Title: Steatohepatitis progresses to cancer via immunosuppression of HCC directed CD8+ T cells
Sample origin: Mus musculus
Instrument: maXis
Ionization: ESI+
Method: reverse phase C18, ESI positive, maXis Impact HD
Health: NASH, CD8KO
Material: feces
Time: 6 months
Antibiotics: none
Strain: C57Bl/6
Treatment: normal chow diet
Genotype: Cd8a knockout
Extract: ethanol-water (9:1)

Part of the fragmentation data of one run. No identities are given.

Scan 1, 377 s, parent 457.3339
strong (>30%): 410.259 413.269 414.268 439.335 455.317
medium (5-30%): 95.084 121.106 135.118 145.097 161.136 173.134 175.130 187.151 189.163 205.160 231.141 291.199 355.266 421.303 440.334 441.329 447.242

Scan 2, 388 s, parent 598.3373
strong (>30%): 162.055 208.062
medium (5-30%): 190.051 209.062 227.182 355.264 598.337
weak (<5%): 116.050 121.101 191.052 356.269 438.198 513.324 562.315 596.316

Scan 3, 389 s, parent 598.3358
strong (>30%): 162.056 208.061 355.265
medium (5-30%): 119.088 146.060 163.058 190.052 205.164 247.175 562.320 575.285 577.333 580.327 593.333
weak (<5%): 356.270 371.212 529.306 563.330 595.461 596.327

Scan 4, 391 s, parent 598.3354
strong (>30%): 162.056 208.062
medium (5-30%): 146.060 190.048 209.063 299.259 355.265 356.268 452.206 529.301 562.319 596.247 596.347 598.330
weak (<5%): 191.053 203.125 373.266 575.325 596.203 596.394

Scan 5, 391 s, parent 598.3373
strong (>30%): 162.057 190.050 208.061 355.263
medium (5-30%): 163.058 209.066 299.261 356.265 562.319 580.336 596.404 598.335
weak (<5%): 146.060 211.151 227.183 259.175 293.214 595.417

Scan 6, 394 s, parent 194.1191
strong (>30%): 135.042 194.120
medium (5-30%): 136.048 147.045 167.069 184.990 192.130

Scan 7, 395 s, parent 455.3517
strong (>30%): 455.347
medium (5-30%): 109.099 119.088 121.105 133.103 173.130 189.167 191.182 205.158 231.071 240.116 273.193 325.165 376.264 389.667 422.218 433.184 437.298 437.339 439.357 453.167 453.299

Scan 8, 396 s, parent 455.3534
strong (>30%): 437.347 453.286 455.353
medium (5-30%): 129.070 135.119 136.124 140.021 140.069 144.087 146.107 147.118 161.130 173.135 175.149 191.184 217.192 219.178 269.193 412.270 425.338 439.357 440.348

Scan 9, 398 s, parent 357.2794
strong (>30%): 175.150 357.284
medium (5-30%): 94.068 109.101 119.089 121.100 131.088 133.099 147.118 161.132 189.164 200.084 211.151 217.161 255.208 257.219 258.167 271.113 287.171 309.168 319.398 355.288

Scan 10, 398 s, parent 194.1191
strong (>30%): 194.120
medium (5-30%): 135.047 141.970 152.092 165.988

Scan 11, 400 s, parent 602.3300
strong (>30%): 299.259 566.302 602.331
medium (5-30%): 122.060 128.072 140.070 152.068 170.086 188.091 206.096 247.087 300.263 301.271 304.085 314.338 500.263 518.286 519.305 530.303 535.513 567.311 584.328

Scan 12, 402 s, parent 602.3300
strong (>30%): 299.259 602.330
medium (5-30%): 122.058 140.072 188.093 189.094 220.041 300.262 500.281 518.292 519.283 566.311 584.314 585.333
weak (<5%): 152.074 301.265 357.286 413.243 431.245 501.273 567.312 599.406

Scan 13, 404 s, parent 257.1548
strong (>30%): 225.135 234.139 246.148
medium (5-30%): 81.069 93.068 121.100 149.074 150.066 163.078 170.078 184.093 192.106 197.106 207.124 216.130 233.128 237.088 237.143 243.143 253.112 255.093 255.156

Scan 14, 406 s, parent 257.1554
strong (>30%): 225.134 233.130 234.140 246.152
medium (5-30%): 79.052 124.853 146.059 167.192 170.075 171.082 198.112 207.120 215.122 216.135 217.073 224.122 236.789 237.144 239.087 243.143 245.144 255.157

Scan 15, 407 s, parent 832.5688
strong (>30%): 299.260 437.193 440.278
medium (5-30%): 300.262 438.195 441.281

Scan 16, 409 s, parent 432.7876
strong (>30%): 357.279 412.276 413.237 421.278 421.786 431.249
medium (5-30%): 119.083 121.099 129.063 147.119 357.232 358.282 395.226 403.273 411.266 412.783 413.022 414.247 414.318 415.222 422.280 432.789

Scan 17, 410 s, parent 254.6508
strong (>30%): 225.135 233.133 234.140
medium (5-30%): 97.099 107.084 143.057 146.106 169.071 177.090 183.036 183.086 188.032 194.118 207.143 215.064 233.079 235.152 237.142 239.123 243.095 244.118 246.149

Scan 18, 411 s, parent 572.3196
strong (>30%): 158.083 299.258 518.287 572.320
medium (5-30%): 122.060 140.069 176.092 220.035 294.071 300.264 373.218 440.280 500.279 519.284 536.300 554.301 569.290 570.289
weak (<5%): 159.077 276.064 431.251 526.517

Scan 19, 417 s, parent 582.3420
strong (>30%): 146.061 192.067 355.264
medium (5-30%): 147.064 173.139 174.055 193.070 245.151 299.254 337.254 356.264 411.212 546.322 559.292 566.355 579.345
weak (<5%): 132.104 153.088 194.154 246.162 373.262 564.329

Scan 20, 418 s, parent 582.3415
strong (>30%): 192.066 355.265
medium (5-30%): 146.061 151.078 159.119 173.122 174.057 193.070 356.270 579.346 582.335
weak (<5%): 143.085 174.918 188.093 233.193 270.931 299.262 384.953 547.327

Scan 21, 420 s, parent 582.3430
strong (>30%): 192.066 355.263
medium (5-30%): 146.061 174.057 193.070 564.335
weak (<5%): 356.266 579.296

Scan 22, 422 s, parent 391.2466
strong (>30%): 391.247
weak (<5%): 97.101 109.101 132.014 152.053 165.137 193.096 224.134 243.142 246.999 249.124 275.064 322.684 339.969 343.682 343.746 354.217 354.288 359.741 377.314 389.271 389.344

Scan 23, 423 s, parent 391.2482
strong (>30%): 391.247
weak (<5%): 94.030 107.086 109.103 110.058 123.118 149.022 152.061 156.083 167.067 234.130 248.085 263.945 265.111 307.114 333.651 337.184 339.670 347.201 353.222 373.271 389.305

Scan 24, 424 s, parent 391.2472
strong (>30%): 391.247
medium (5-30%): 389.288 389.353
weak (<5%): 125.091 142.999 149.023 162.945 181.157 191.013 207.095 239.237 242.130 271.170 291.133 313.277 333.242 348.206 348.285 356.259 373.717 389.326 389.738

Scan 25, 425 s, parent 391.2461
strong (>30%): 391.248
medium (5-30%): 83.086 95.086 131.090 149.022 161.140 195.140 203.182 258.300 289.086 327.197 344.130 344.206 347.700 355.298 357.280 358.708 371.237 372.221 373.276 388.682 389.275

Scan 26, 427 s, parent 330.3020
strong (>30%): 330.298
medium (5-30%): 83.084 90.052 129.068 135.120 165.024 180.143 193.083 237.224 258.003 264.273 268.255 271.120 272.166 279.068 282.277 300.289 301.288 309.198 310.106 310.677 312.294

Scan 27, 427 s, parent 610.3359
strong (>30%): 337.273 610.332
medium (5-30%): 86.085 122.062 140.072 158.076 176.093 210.049 281.138 313.276 338.278 350.182 382.717 411.142 436.709 556.292 574.317 575.323 592.356 603.397 607.399 608.393

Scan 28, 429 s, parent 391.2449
strong (>30%): 391.244
medium (5-30%): 142.086 151.043 153.041 186.138 223.061 262.196 282.117 293.127 329.688 339.214 347.178 347.709 357.245 358.711 389.288
weak (<5%): 152.991 197.132 265.204 269.158 319.772 340.225

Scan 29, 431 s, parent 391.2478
strong (>30%): 391.247
medium (5-30%): 177.163 194.067 211.132 235.067 336.129 340.167 341.313 345.223 347.698 358.692 372.324 375.174
weak (<5%): 165.163 189.161 191.101 204.991 205.191 332.187 333.269 335.183 389.233

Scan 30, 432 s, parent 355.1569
strong (>30%): 179.036 299.095
medium (5-30%): 118.918 126.032 145.052 153.093 180.035 197.043 230.138 246.135 259.126 261.218 263.243 272.241 294.278 319.003 319.152 333.666 343.756 353.247 353.318 355.159
